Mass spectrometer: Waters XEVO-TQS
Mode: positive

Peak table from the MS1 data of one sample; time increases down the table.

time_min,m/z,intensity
4.66,570.323,1.2e7
4.66,610.201,1.1e7
4.66,570.259,1.1e7
4.67,179.382,1.2e7
4.67,349.287,1.1e7
4.69,686.435,9.7e6
4.71,128.805,1.4e7
4.73,460.159,1.2e7
4.73,570.579,1.1e7
4.73,760.875,1.0e7
4.73,250.893,1.0e7
4.74,128.933,1.5e7
4.74,799.599,1.3e7
4.74,609.689,1.2e7
4.74,387.760,1.1e7
4.74,833.906,1.1e7
4.76,402.035,1.2e7
4.76,570.451,1.1e7
4.78,162.161,1.2e7
4.78,542.094,1.1e7
4.78,460.543,1.1e7
4.80,128.677,1.3e7
4.80,357.033,1.1e7
4.82,128.997,1.5e7
4.82,402.099,1.2e7
4.82,833.266,1.1e7
4.83,799.791,1.3e7
4.83,144.619,1.2e7
4.83,800.111,1.1e7
4.83,349.031,1.0e7
4.87,401.907,1.1e7
4.89,161.969,1.1e7
4.89,356.585,1.1e7
4.90,542.286,1.3e7
4.90,460.480,1.0e7
4.90,387.760,1.0e7
4.94,799.983,1.4e7
4.94,516.682,1.3e7
4.94,833.458,1.1e7
4.94,534.221,1.1e7
4.96,334.756,1.2e7
4.96,761.003,9.9e6
4.99,610.265,1.0e7
5.01,357.097,1.3e7
5.03,799.727,1.3e7
5.04,162.225,1.0e7
5.06,542.478,1.3e7
5.06,401.971,1.1e7
5.08,402.163,1.1e7
5.08,460.095,1.0e7
5.10,833.330,1.2e7
5.10,162.161,1.1e7
5.12,388.656,1.1e7
5.12,760.683,1.1e7
5.12,610.201,1.1e7
5.12,800.559,9.8e6
5.13,799.919,1.4e7
5.13,609.625,1.2e7
5.15,542.350,1.3e7
5.15,578.324,1.1e7
5.17,542.542,1.2e7
5.17,357.097,1.2e7
5.17,757.355,1.2e7
5.19,833.906,1.1e7
5.19,833.650,1.1e7
5.19,833.842,1.1e7
5.20,402.419,1.2e7
5.20,609.561,1.2e7
5.22,516.298,1.2e7
5.22,161.841,1.2e7
5.22,161.905,1.2e7
5.22,534.221,1.1e7
5.24,799.471,1.5e7
5.24,402.227,1.3e7
5.26,250.637,1.2e7
5.26,578.388,1.1e7
5.26,516.618,1.0e7
5.27,356.521,1.3e7
5.27,761.067,1.1e7
5.31,144.683,1.1e7
5.33,609.945,1.4e7
5.33,460.223,1.2e7
5.33,610.265,1.1e7
5.34,305.692,1.1e7
5.36,359.146,1.1e7
5.36,578.068,1.1e7
5.38,610.073,1.4e7
5.38,621.978,1.3e7
5.38,516.362,1.3e7
5.38,609.625,1.2e7
5.38,356.457,1.2e7
5.38,387.760,1.0e7
5.40,800.047,1.2e7
5.40,460.031,1.1e7
5.40,348.967,1.1e7
5.40,252.557,1.0e7
5.43,799.663,1.3e7
5.43,541.966,1.3e7
5.43,761.131,1.0e7
5.45,833.714,1.4e7
5.45,831.474,1.4e7
5.45,578.324,1.3e7
5.45,833.522,1.3e7
5.45,833.842,1.2e7
5.45,542.030,1.2e7
5.45,516.490,1.2e7
5.47,578.388,1.1e7
5.49,799.855,1.4e7
5.49,268.498,1.2e7
5.49,460.095,1.2e7
5.49,144.811,1.2e7
5.50,833.906,1.4e7
5.52,609.689,1.3e7
5.54,490.053,1.0e7
5.56,542.478,1.1e7
5.57,542.158,1.4e7
5.57,610.265,1.2e7
5.59,534.413,1.3e7
5.59,799.727,1.3e7
5.59,686.371,1.2e7
5.61,357.033,1.4e7
5.63,356.905,1.6e7
5.63,542.222,1.4e7
5.63,798.383,1.4e7
5.63,799.791,1.3e7
5.63,533.965,1.2e7
5.63,800.367,1.2e7
5.66,798.703,1.8e7
5.66,833.266,1.2e7
5.68,402.099,1.4e7
5.68,402.227,1.3e7
5.70,358.313,1.5e7
5.70,356.969,1.5e7
5.70,356.521,1.3e7
5.71,800.047,1.2e7
5.71,833.330,1.1e7
5.73,358.890,1.9e7
5.73,356.649,1.5e7
5.73,161.841,1.5e7
5.73,799.599,1.3e7
5.73,833.650,1.1e7
5.75,533.837,1.2e7
5.77,609.881,1.6e7
5.77,516.106,1.3e7
5.79,516.234,1.1e7
5.80,250.509,1.2e7
5.82,610.073,1.4e7
5.82,144.683,1.2e7
5.84,831.474,1.3e7
5.86,609.625,1.3e7
5.87,359.146,1.2e7
5.91,358.825,1.9e7
5.91,144.939,1.3e7
5.91,516.362,1.2e7
5.91,710.054,1.1e7
5.93,359.082,1.6e7
5.93,487.813,1.4e7
5.93,542.414,1.3e7
5.93,516.042,1.3e7
5.93,401.971,1.3e7
5.93,750.890,1.2e7
5.94,358.761,1.9e7
5.96,833.266,1.4e7
5.96,833.394,1.3e7
5.96,162.225,1.3e7
5.96,833.714,1.3e7
5.96,161.713,1.3e7
5.96,833.778,1.2e7
5.96,516.426,1.1e7
5.98,179.382,1.4e7
5.98,833.458,1.2e7
5.98,489.925,1.2e7
5.98,490.245,1.2e7
6.00,798.831,1.8e7
6.00,609.689,1.3e7
6.01,402.355,1.4e7
6.07,799.087,1.8e7
6.07,799.023,1.8e7
6.07,686.499,1.3e7
6.07,250.445,1.3e7
6.07,490.181,1.3e7
6.07,577.812,1.2e7
6.07,609.625,1.2e7
6.07,622.298,1.1e7
6.09,516.490,1.2e7
6.10,799.983,1.1e7
6.12,798.575,1.9e7
6.12,252.493,1.3e7
6.12,542.350,1.3e7
6.12,140.329,1.2e7
6.14,799.407,1.5e7
6.16,799.343,1.4e7
6.16,490.309,1.1e7
6.17,798.959,1.8e7
6.17,542.222,1.2e7
6.17,800.047,1.1e7
6.19,577.876,1.3e7
6.21,798.767,2.0e7
6.21,359.018,1.7e7
6.21,515.978,1.3e7
6.21,799.727,1.3e7
6.21,609.689,1.2e7
6.23,402.163,1.4e7
6.23,622.106,1.3e7
6.24,761.131,1.4e7
6.24,686.435,1.4e7
6.26,356.777,1.6e7
6.26,578.324,1.4e7
6.28,358.953,1.8e7
6.28,342.053,1.2e7
6.30,798.511,1.8e7
6.30,833.906,1.1e7
6.31,358.441,1.7e7
6.31,799.151,1.7e7
6.31,356.841,1.6e7
6.31,760.747,1.6e7
6.31,356.713,1.5e7
6.31,750.890,1.4e7
6.31,621.978,1.4e7
6.31,489.989,1.4e7
6.31,799.599,1.2e7
6.31,252.429,1.1e7
6.33,798.447,1.6e7
6.33,542.414,1.4e7
6.33,799.919,1.4e7
6.33,761.259,1.3e7
6.37,751.018,1.2e7
6.39,761.195,1.3e7
6.40,799.215,1.5e7
6.40,161.649,1.3e7
6.40,356.521,1.2e7
6.42,358.633,1.9e7
6.42,358.697,1.9e7
6.42,240.522,1.4e7
6.42,833.138,1.3e7
6.44,798.639,1.8e7
6.44,760.875,1.7e7
6.44,402.291,1.5e7
6.46,798.895,1.8e7
6.47,757.355,1.7e7
6.47,358.377,1.7e7
6.47,622.362,1.4e7
6.47,490.245,1.2e7
6.49,610.201,1.2e7
6.49,489.861,1.2e7
6.49,489.989,1.2e7
6.51,610.137,1.2e7
6.53,270.290,1.8e7
6.53,683.362,1.2e7
6.54,609.753,1.3e7
6.54,799.599,1.3e7
6.54,446.077,1.1e7
6.56,358.569,1.9e7
6.56,686.307,1.6e7
6.56,402.099,1.3e7
6.58,686.435,1.6e7
6.58,144.875,1.3e7
6.60,402.035,1.3e7
6.61,270.226,2.6e7
6.61,268.370,1.9e7
6.63,269.458,2.5e7
6.63,686.179,1.8e7
6.63,760.939,1.6e7
6.63,356.649,1.3e7
6.63,833.714,1.2e7
6.63,761.259,1.2e7
6.63,710.182,1.2e7
6.65,760.619,1.7e7
6.65,459.839,1.4e7
6.67,760.427,2.0e7
6.67,609.625,1.2e7
6.69,761.003,1.7e7
6.69,751.146,1.4e7
6.69,341.413,1.4e7
6.70,358.505,2.0e7
6.70,686.243,1.7e7
6.70,760.811,1.6e7
6.70,610.201,1.2e7
6.72,609.945,1.5e7
6.72,577.812,1.4e7
6.72,609.817,1.2e7
6.74,356.713,1.5e7
6.76,799.279,1.5e7
6.76,798.383,1.4e7
6.76,487.813,1.2e7
6.76,401.971,1.2e7
6.76,402.419,1.1e7
6.77,760.491,1.9e7
6.77,686.371,1.4e7
6.79,685.603,1.9e7
6.79,144.939,1.3e7
6.79,252.429,1.2e7
6.81,145.003,1.4e7
6.81,799.343,1.3e7
6.83,179.318,2.5e7
6.83,621.850,1.3e7
6.83,445.885,1.3e7
6.83,445.949,1.1e7
6.84,761.067,1.5e7
6.84,798.319,1.2e7
6.86,239.818,1.3e7
6.90,686.435,1.3e7
6.90,832.626,1.2e7
6.93,760.555,1.7e7
6.93,402.291,1.4e7
6.93,666.144,1.4e7
6.93,446.013,1.1e7
6.95,710.054,1.3e7
6.95,666.272,1.3e7
6.95,799.279,1.3e7
6.97,402.099,1.3e7
6.98,268.306,2.5e7
6.98,799.343,1.2e7
7.00,402.227,1.5e7
7.00,542.414,1.2e7
7.06,343.910,1.4e7
7.06,356.777,1.3e7
7.07,178.550,2.1e7
7.09,269.394,1.7e7
7.09,161.649,1.6e7
7.09,179.382,1.6e7
7.09,359.082,1.3e7
7.09,356.649,1.3e7
7.09,305.692,1.2e7
7.11,267.410,1.7e7
7.11,490.437,1.5e7
7.13,161.905,1.9e7
7.13,751.210,1.8e7
7.13,750.826,1.6e7
7.13,268.434,1.2e7
7.14,760.683,1.6e7
7.14,686.371,1.3e7
7.14,239.818,1.3e7
7.16,402.163,1.4e7
7.16,798.831,1.3e7
7.16,710.246,1.2e7
7.16,446.077,1.2e7
7.18,445.821,1.4e7
7.18,445.949,1.3e7
7.20,343.846,1.5e7
7.20,401.971,1.2e7
7.20,665.888,1.1e7
7.21,750.570,1.5e7
7.27,161.584,1.3e7
7.28,750.634,1.4e7
7.28,709.990,1.2e7
7.28,751.338,1.2e7
7.32,445.885,1.3e7
7.34,340.069,1.4e7
7.34,446.269,1.4e7
7.34,343.910,1.3e7
7.34,362.730,1.2e7
7.37,340.005,1.6e7
7.37,710.054,1.3e7
7.37,665.824,1.1e7
7.39,343.718,1.2e7
7.41,161.841,1.9e7
7.43,343.782,1.5e7
7.43,339.493,1.5e7
7.43,162.289,1.3e7
7.43,686.307,1.3e7
7.43,665.888,1.2e7
7.46,252.493,2.3e7
7.46,761.131,1.2e7
7.50,117.921,1.8e7
7.50,253.261,1.6e7
7.51,751.146,1.5e7
7.51,251.277,1.5e7
7.51,446.141,1.4e7
7.51,445.821,1.2e7
7.51,343.974,1.2e7
7.53,150.253,1.4e7
7.53,150.189,1.4e7
7.53,709.862,1.3e7
7.53,750.506,1.2e7
7.53,343.718,1.2e7
7.55,251.213,2.4e7
7.55,117.985,2.2e7
7.55,621.722,1.3e7
7.55,446.077,1.3e7
7.55,754.090,1.3e7
7.55,753.962,1.1e7
7.57,751.018,1.8e7
7.57,750.698,1.8e7
7.57,750.954,1.8e7
7.57,339.877,1.6e7
7.57,118.305,1.6e7
7.57,751.274,1.3e7
7.57,401.907,1.3e7
7.57,144.811,1.3e7
7.57,340.133,1.2e7
7.57,387.824,1.2e7
7.58,180.919,1.6e7
7.58,181.111,1.6e7
7.58,751.082,1.6e7
7.58,339.429,1.5e7
7.58,402.099,1.2e7
7.58,234.120,1.2e7
7.60,179.318,2.3e7
7.60,180.791,1.6e7
